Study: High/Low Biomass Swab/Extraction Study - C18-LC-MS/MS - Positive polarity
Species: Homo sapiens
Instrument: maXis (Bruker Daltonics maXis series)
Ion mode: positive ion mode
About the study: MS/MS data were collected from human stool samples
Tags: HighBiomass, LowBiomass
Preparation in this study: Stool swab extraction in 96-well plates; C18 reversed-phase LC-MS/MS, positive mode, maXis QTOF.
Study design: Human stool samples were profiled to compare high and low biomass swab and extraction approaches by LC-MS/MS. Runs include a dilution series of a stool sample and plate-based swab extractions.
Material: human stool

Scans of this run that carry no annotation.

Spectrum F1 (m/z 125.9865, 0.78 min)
high (above 20% of base peak): 84.9597	115.0304	104.0236	106.0244	104.0459	103.9526	97.0630	109.0677	124.0377	97.0277	107.9926	97.9897	109.0261	85.0617	95.0172	82.9950
mid (5-20%): 95.9555	125.9827

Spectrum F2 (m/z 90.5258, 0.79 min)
high (above 20% of base peak): 88.0221	79.0176	87.0017

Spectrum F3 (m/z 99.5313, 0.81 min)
high (above 20% of base peak): 88.0188	97.0316	81.0700

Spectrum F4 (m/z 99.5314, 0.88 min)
high (above 20% of base peak): 97.5198	81.0682	96.5152

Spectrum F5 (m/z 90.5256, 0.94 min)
high (above 20% of base peak): 89.0235	88.0265	90.5248
mid (5-20%): 87.4026

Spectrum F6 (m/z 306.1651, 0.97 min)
high (above 20% of base peak): 175.0718	288.1505	220.1375	102.0517	147.0737	306.1617	132.1012	199.0649	118.0532	183.0416	252.0481	264.9290	252.0733	168.0846	203.0568	176.0224	247.0794	274.0543

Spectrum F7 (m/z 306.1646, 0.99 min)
high (above 20% of base peak): 288.1559	175.0701	147.0768	219.1398	176.0724	183.0200	239.2790	306.1660	102.0548	191.0570	289.2715	173.1354	289.1396	224.0834	240.0774	132.0984	147.1154	112.0358

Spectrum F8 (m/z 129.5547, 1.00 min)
high (above 20% of base peak): 100.0332	101.0593	83.0492	118.0480	111.0436	117.0357	111.0852	84.0435	81.0753	84.0633	116.0420	113.0604	126.0450
mid (5-20%): 109.0383

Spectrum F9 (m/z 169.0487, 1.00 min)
high (above 20% of base peak): 169.0478	105.0336	81.0323	127.0350	116.9433	139.9816	128.9883	95.0926	125.0337	120.0119	135.1062	145.0345	149.9503	101.0599	125.0626	133.0665	141.0469	140.0828

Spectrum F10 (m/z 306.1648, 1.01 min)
high (above 20% of base peak): 175.0715	264.0787	288.1624	86.0990	180.9951	296.0571	131.0650	107.0750	199.0650	218.2030	217.0773	132.1030	133.1032	205.1012	219.1360	153.1001	147.0761	171.0646

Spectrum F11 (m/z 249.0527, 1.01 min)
high (above 20% of base peak): 125.1004	159.1013	180.0892	224.9296	179.0850	207.1312	203.0597	110.0122	107.0010	239.0762	228.0684	133.1009	205.0563	179.0318	204.0156	95.0868	189.1247	112.9912

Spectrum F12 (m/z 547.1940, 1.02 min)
high (above 20% of base peak): 337.1032	205.0963	188.0692	233.0794	189.0881
mid (5-20%): 279.0269	176.9417	173.0466	338.1088	260.0780	159.0612	110.0747	366.0619	401.0975	406.0621	339.1083	484.9530	124.1106
